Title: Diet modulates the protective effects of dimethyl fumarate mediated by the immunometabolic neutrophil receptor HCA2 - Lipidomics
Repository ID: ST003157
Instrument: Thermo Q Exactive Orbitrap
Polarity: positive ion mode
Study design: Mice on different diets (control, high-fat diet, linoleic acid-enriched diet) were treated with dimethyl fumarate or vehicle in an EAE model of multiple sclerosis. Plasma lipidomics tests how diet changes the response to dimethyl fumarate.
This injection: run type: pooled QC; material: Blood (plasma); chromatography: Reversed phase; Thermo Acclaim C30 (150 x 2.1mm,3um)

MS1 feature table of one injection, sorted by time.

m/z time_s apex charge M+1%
719.618 1071 4.9e5 1 56
1350.170 1071 4.3e5 - -
600.591 1071 3.6e5 - -
1460.211 1072 7.2e6 1 97
757.574 1072 5.3e6 1 61
830.698 1072 2.6e6 1 54
786.659 1072 2.4e6 1 60
791.615 1072 1.8e6 1 60
547.472 1072 1.1e6 1 34
778.664 1072 1.0e6 1 37
777.671 1072 9.4e5 - -
809.587 1072 7.2e5 - -
1013.550 1072 2.5e5 - -
852.681 1074 3.7e5 1 70
683.595 1077 7.4e5 - -
682.671 1077 6.5e5 1 37
964.740 1077 4.9e5 1 74
704.652 1077 4.4e5 1 52
969.695 1077 3.8e5 1 70
838.667 1077 3.6e5 1 71
1322.265 1079 5.7e6 1 96
1391.239 1079 5.5e6 1 102
614.624 1079 3.2e6 1 46
1339.208 1079 1.3e6 1 86
1741.476 1079 9.1e5 1 73
1365.223 1079 8.1e5 1 89
688.600 1079 8.0e5 1 44
602.623 1079 4.3e5 - -
708.698 1079 4.0e5 - -
740.614 1079 3.9e5 - -
709.695 1079 3.8e5 1 44
1014.749 1079 3.3e5 1 79
1019.711 1079 2.9e5 1 73
884.710 1079 2.9e5 1 89
880.715 1081 1.4e6 1 58
1417.254 1081 7.5e5 1 93
601.520 1081 5.8e5 1 51
575.504 1081 5.8e5 1 43
735.569 1081 4.8e5 - -
958.751 1081 3.3e5 1 80
963.707 1081 2.7e5 - -
762.661 1084 3.5e6 1 51
767.616 1084 3.2e6 1 54
895.736 1084 2.8e6 1 58
921.751 1084 2.2e6 1 60
783.591 1084 2.8e5 - -
887.676 1084 2.8e5 - -
954.789 1084 2.6e5 1 44
788.677 1085 8.4e6 1 56
793.632 1085 7.8e6 1 56
917.721 1085 2.8e6 1 62
891.705 1085 2.0e6 1 61
657.580 1085 1.6e6 1 44
913.770 1085 1.2e6 - -
599.504 1085 1.0e6 1 41
1443.271 1085 7.4e5 1 110
809.608 1085 7.3e5 - -
491.410 1085 6.0e5 1 37
870.727 1085 5.6e5 - -
888.709 1085 4.3e5 1 57
893.665 1085 4.2e5 1 46
862.710 1085 3.6e5 1 44
652.625 1085 3.6e5 1 48
812.655 1085 3.1e5 - -
617.588 1085 3.0e5 1 53
978.791 1085 2.7e5 1 67
886.751 1087 1.5e6 1 58
843.734 1087 9.1e5 1 51
699.595 1087 8.7e5 1 44
721.579 1087 7.7e5 1 44
837.656 1087 5.6e5 - -
711.569 1089 2.1e6 1 52
846.696 1089 1.7e6 1 56
1128.858 1089 3.3e5 1 72
703.586 1091 4.4e6 1 47
698.630 1091 3.3e6 1 46
872.711 1091 2.6e6 1 53
481.426 1091 8.4e5 1 33
719.560 1091 3.7e5 1 49
817.633 1092 4.8e6 1 56
812.678 1092 4.7e6 1 61
729.601 1092 2.0e6 1 48
724.646 1092 1.5e6 1 53
833.608 1092 5.8e5 1 66
507.441 1092 3.7e5 1 36
1069.352 1095 2.6e6 1 96
1068.351 1095 2.4e6 - -
838.693 1095 7.4e5 1 65
843.648 1095 7.0e5 1 53
1202.336 1097 7.3e6 1 118
940.742 1097 4.3e6 1 72
945.695 1097 3.7e6 1 68
919.736 1097 2.6e6 1 59
888.765 1097 1.6e6 1 59
995.711 1097 1.5e6 1 77
894.726 1097 1.1e6 - -
961.669 1097 6.1e5 1 73
1014.788 1097 6.0e5 1 61
1036.770 1097 3.4e5 1 62
1245.360 1097 3.1e5 - -
1812.495 1097 2.8e5 1 174
1011.684 1097 2.7e5 1 93
956.804 1097 2.6e5 1 49
990.753 1099 1.8e6 1 71
819.643 1099 9.3e5 - -
1040.767 1099 7.9e5 1 83
1045.727 1099 6.6e5 1 78
919.680 1099 6.6e5 1 63
914.725 1099 6.0e5 1 72
652.660 1101 4.2e6 1 47
674.642 1101 4.0e6 1 47
934.750 1101 1.4e6 1 59
939.704 1101 1.4e6 - -
634.649 1101 9.2e5 1 40
846.731 1101 8.9e5 1 50
622.650 1101 6.4e5 1 45
806.739 1101 3.6e5 1 62
644.632 1101 2.7e5 - -
864.708 1104 4.5e6 1 61
869.663 1104 3.3e6 1 53
855.744 1104 9.8e5 1 50
891.784 1104 5.6e5 - -
1469.264 1104 5.0e5 - -
885.637 1104 5.0e5 1 38
750.661 1104 4.3e5 1 50
862.749 1104 4.2e5 1 58
763.604 1104 4.0e5 1 38
755.616 1104 3.9e5 1 44
659.503 1104 3.8e5 - -
699.535 1104 3.5e5 1 42
577.425 1104 3.0e5 - -
739.566 1104 2.9e5 1 44
1104.858 1104 2.8e5 1 61
833.584 1106 3.6e6 1 59
1612.232 1106 2.9e6 1 103
840.685 1106 2.8e6 1 64
854.676 1106 2.1e6 1 57
853.681 1106 1.3e6 - -
713.550 1106 8.5e5 1 55
869.721 1106 8.5e5 - -
777.619 1106 7.4e5 1 67
645.488 1106 5.4e5 1 50
603.441 1106 4.7e5 1 53
671.504 1106 4.3e5 1 46
727.566 1106 3.0e5 - -
1608.280 1106 3.0e5 - -
535.378 1106 2.7e5 - -
696.687 1106 2.7e5 1 48
967.819 1108 1.2e6 1 67
941.804 1108 5.4e5 1 83
1016.809 1108 3.7e5 - -
992.802 1110 3.3e5 - -
1007.818 1110 2.5e5 - -
793.632 1112 5.2e6 1 54
686.642 1112 2.8e6 1 46
646.650 1112 1.6e6 1 48
687.569 1112 1.1e6 1 49
990.790 1112 1.0e6 - -
664.661 1112 7.9e5 1 47
908.735 1112 6.1e5 1 55
1012.770 1112 6.0e5 1 64
809.608 1112 5.0e5 - -
913.691 1112 4.3e5 - -
1034.753 1112 3.9e5 1 65
788.676 1115 5.8e6 1 57
921.693 1115 4.2e6 1 65
987.683 1115 2.2e6 - -
911.653 1115 5.0e5 - -
890.722 1117 9.1e6 1 67
1016.766 1117 5.2e6 1 79
895.678 1117 3.9e6 1 61
1021.725 1117 2.0e6 1 73
933.906 1117 1.3e6 - -
915.703 1117 6.5e5 - -
733.573 1120 1.1e7 1 50
854.743 1120 1.7e6 - -
910.748 1120 1.6e6 1 74
859.697 1120 1.1e6 1 79
881.758 1120 9.9e5 1 86
990.553 1120 8.8e5 - -
960.762 1120 8.0e5 1 83
1015.564 1120 7.8e5 - -
1616.303 1120 6.9e5 1 148
775.557 1120 6.7e5 - -
282.279 1120 2.8e5 - -
1459.285 1122 1.1e7 1 110
916.738 1122 1.0e7 1 75
493.424 1122 1.0e7 1 34
549.487 1122 8.0e6 1 37
759.588 1122 6.6e6 1 57
785.586 1122 4.2e6 - -
1428.184 1122 3.4e6 1 76
914.779 1122 3.4e6 1 74
721.633 1122 3.3e6 1 54
753.670 1122 3.0e6 1 77
1454.197 1122 2.7e6 1 111
811.600 1122 2.6e6 1 54
888.764 1122 2.6e6 1 90
779.686 1122 1.9e6 1 68
1143.367 1122 1.7e6 - -
1480.206 1122 1.6e6 1 86
921.562 1122 1.4e6 1 56
892.791 1122 1.2e6 1 61
802.575 1122 1.1e6 1 35
947.577 1122 9.8e5 - -
853.575 1122 8.9e5 - -
768.698 1122 8.2e5 - -
883.769 1122 7.9e5 - -
989.550 1122 7.7e5 - -
828.593 1122 6.5e5 - -
353.048 1122 4.6e5 - -
359.551 1122 4.0e5 - -
813.621 1122 3.8e5 - -
857.757 1122 3.3e5 - -
1277.352 1125 9.9e6 1 117
1276.352 1125 7.4e6 - -
845.662 1125 3.1e6 1 59
524.475 1125 2.8e6 1 24
897.750 1125 1.6e6 1 74
918.809 1125 1.1e6 1 69
717.533 1125 1.1e6 - -
1566.282 1125 1.0e6 1 76
1354.201 1125 1.0e6 - -
871.734 1125 9.7e5 1 69
923.764 1125 9.3e5 1 81
1380.223 1125 9.0e5 1 76
1540.270 1125 8.2e5 1 126
619.600 1125 5.6e5 - -
914.722 1125 5.4e5 - -
615.496 1125 4.2e5 - -
1490.256 1128 8.8e6 1 101
1592.300 1128 2.1e6 1 89
465.393 1128 1.6e6 1 44
597.486 1128 1.4e6 - -
1485.300 1128 1.3e6 - -
884.734 1128 1.0e6 - -
1618.317 1128 9.7e5 1 91
875.712 1128 7.1e5 1 68
685.613 1128 4.0e5 - -
547.471 1131 1.3e7 1 37
519.440 1131 1.2e7 1 35
1516.272 1131 6.1e6 1 102
814.690 1131 4.1e6 1 61
785.606 1131 3.9e6 1 63
636.664 1131 1.9e6 1 45
1642.319 1131 1.7e6 1 119
577.518 1131 1.5e6 1 34
1668.330 1131 1.5e6 1 72
1693.340 1131 1.3e6 - -
806.695 1131 7.6e5 - -
805.703 1131 7.4e5 - -
1130.872 1131 4.0e5 - -
1329.192 1131 3.4e5 - -
973.594 1131 3.1e5 - -
1013.698 1133 3.1e6 1 73
963.682 1133 3.0e6 1 66
1694.347 1133 2.7e6 1 94
575.502 1133 2.2e6 1 36
1542.287 1133 2.2e6 1 99
633.578 1133 1.9e6 1 51
819.645 1133 1.9e6 1 72
601.518 1133 1.9e6 1 56
491.409 1133 1.6e6 1 31
1020.797 1133 1.5e6 1 69
659.593 1133 1.2e6 1 42
647.502 1133 1.1e6 - -
1034.791 1133 9.9e5 1 63
811.622 1133 8.8e5 1 78
984.775 1133 8.6e5 1 57
593.585 1133 6.9e5 1 41
1721.367 1133 6.7e5 - -
983.780 1133 5.3e5 - -
1872.426 1133 5.2e5 1 146
628.622 1133 4.9e5 - -
654.638 1133 4.0e5 1 66
773.665 1133 3.1e5 - -
943.856 1133 2.6e5 - -
685.551 1136 5.2e5 - -
1156.887 1136 4.6e5 - -
905.742 1136 4.5e5 - -
909.693 1136 3.2e5 - -
954.753 1136 3.1e5 1 65
1568.303 1139 2.8e6 1 99
1746.377 1139 1.7e6 1 108
1595.323 1139 1.5e6 - -
1796.395 1139 7.1e5 1 132
828.706 1139 2.9e5 - -
599.503 1142 7.8e6 1 41
1620.335 1142 5.8e6 1 114
837.636 1142 5.6e6 1 57
799.681 1142 5.4e6 1 57
845.741 1142 2.4e6 - -
858.727 1142 2.1e6 1 57
1697.367 1142 1.4e6 - -
711.568 1142 1.2e6 - -
889.649 1142 8.0e5 - -
1671.351 1142 7.4e5 - -
660.665 1142 5.0e5 - -
700.657 1142 4.3e5 1 64
870.722 1142 3.8e5 - -
865.768 1142 3.4e5 - -
936.764 1144 1.4e6 1 62
941.721 1144 9.6e5 - -
1106.871 1144 4.8e5 1 51
832.711 1144 2.8e5 - -
1040.801 1144 2.6e5 - -
1350.371 1147 6.4e6 1 132
871.677 1147 5.6e6 1 56
1218.385 1147 1.4e6 1 65
1216.385 1147 1.1e6 - -
887.651 1147 4.8e5 1 54
1530.290 1147 4.0e5 1 103
2038.545 1147 3.8e5 - -
840.706 1149 1.2e7 1 62
866.722 1149 1.1e7 1 60
726.659 1149 7.0e6 1 53
845.661 1149 5.3e6 1 55
752.675 1149 5.0e6 1 55
731.615 1149 4.7e6 1 51
1010.791 1149 3.2e6 1 60
757.630 1149 2.8e6 1 49
1924.457 1149 1.9e6 1 144
930.752 1149 1.6e6 1 65
509.456 1149 1.6e6 1 32
1772.396 1149 1.4e6 1 115
621.487 1149 1.2e6 1 40
1723.381 1149 1.1e6 - -
904.738 1149 7.2e5 - -
865.688 1149 6.3e5 - -
535.471 1149 6.2e5 - -
481.424 1149 6.0e5 1 24
935.709 1149 5.7e5 1 66
1177.686 1149 5.5e5 1 73
1632.337 1149 5.5e5 1 136
973.619 1149 4.8e5 1 77
507.440 1149 4.8e5 - -
1822.406 1149 4.4e5 1 121
256.299 1149 3.7e5 - -
1659.352 1149 3.5e5 - -
1684.360 1149 3.4e5 - -
855.726 1149 3.4e5 - -
1195.661 1149 3.3e5 - -
980.768 1149 3.1e5 1 90
859.679 1149 3.0e5 - -
1899.446 1149 2.9e5 - -
1058.701 1149 2.9e5 - -
861.736 1149 2.8e5 - -
989.697 1152 7.6e6 1 65
1874.442 1152 3.3e6 1 144
997.801 1152 3.2e6 - -
1018.781 1152 3.0e6 1 81
960.775 1152 1.8e6 1 52
1009.794 1152 1.7e6 - -
922.762 1152 1.5e6 - -
1023.739 1152 1.3e6 1 61
968.665 1152 1.3e6 - -
735.567 1152 1.1e6 1 53
1041.712 1152 1.0e6 1 75
1132.886 1152 9.4e5 1 77
730.613 1152 9.1e5 - -
1044.796 1152 8.5e5 1 73
1848.424 1152 5.6e5 1 130
545.455 1152 5.5e5 - -
798.730 1152 5.0e5 - -
758.737 1152 4.2e5 - -
671.502 1152 4.1e5 - -
689.584 1152 4.1e5 1 67
1127.671 1152 4.0e5 - -
1049.754 1152 3.1e5 1 97
1798.409 1155 1.2e6 1 104
863.651 1155 4.8e5 - -
897.694 1157 1.3e7 1 63
939.682 1157 4.8e6 1 62
848.681 1157 4.1e6 - -
778.690 1157 2.2e6 1 57
1824.426 1157 2.1e6 1 152
1774.405 1157 1.9e6 - -
889.668 1157 1.5e6 1 67
804.706 1157 1.4e6 1 55
783.646 1157 1.2e6 1 53
959.780 1157 9.6e5 - -
913.668 1157 8.8e5 1 73
809.661 1157 7.6e5 - -
572.474 1157 5.3e5 - -
687.567 1157 4.5e5 - -
1820.475 1157 3.9e5 - -
934.756 1157 3.2e5 - -
912.764 1160 2.4e6 1 60
891.706 1160 8.0e5 - -
962.780 1160 7.2e5 1 75
887.754 1160 7.2e5 - -
885.693 1160 6.5e5 1 57
1776.424 1163 6.6e6 1 101
915.682 1163 5.7e6 1 51
1800.425 1163 3.8e6 1 124
1025.754 1163 3.4e6 1 72
936.776 1163 3.2e6 1 39
1850.441 1163 2.3e6 1 103
969.831 1163 1.2e6 1 70
917.797 1163 9.9e5 - -
